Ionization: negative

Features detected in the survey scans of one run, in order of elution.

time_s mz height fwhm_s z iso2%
1000 183.848 7.1e0 7 - -
1000 286.979 5.1e0 8 - -
1002 164.892 1.4e1 11 - -
1003 219.978 2.7e1 6 - -
1003 789.191 1.6e1 16 - -
1003 161.886 1.3e1 10 - -
1004 136.889 1.9e1 12 - -
1004 807.606 1.0e1 10 - -
1004 116.097 9.1e0 10 - -
1004 166.985 6.1e0 20 - -
1005 132.920 1.7e1 4 - -
1005 294.164 1.5e1 5 - -
1006 692.517 1.9e1 4 - -
1006 645.499 1.1e1 9 - -
1007 1001.229 2.1e1 5 - -
1007 805.606 1.8e1 11 - -
1007 1002.220 1.3e1 12 - -
1007 114.927 1.1e1 11 - -
1007 805.193 1.1e1 15 - -
1007 268.776 1.1e1 16 - -
1008 790.172 1.0e1 5 - -
1009 201.851 3.5e1 30 - -
1009 184.858 3.2e1 49 - -
1009 142.878 2.0e1 7 - -
1009 116.183 1.6e1 13 - -
1009 283.771 1.0e1 12 - -
1009 230.976 9.9e0 10 - -
1010 278.979 2.7e1 5 - -
1010 486.269 1.5e1 9 - -
1011 639.447 1.2e1 7 - -
1011 130.987 9.6e0 9 - -
1012 102.932 1.5e1 13 - -
1012 167.871 1.4e1 20 - -
1013 265.139 1.4e1 19 - -
1013 715.142 1.3e1 10 - -
1013 790.190 1.2e1 5 - -
1013 216.838 9.1e0 8 - -
1014 517.117 1.3e1 5 - -
1014 948.201 9.1e0 8 - -
1014 179.010 7.1e0 10 - -
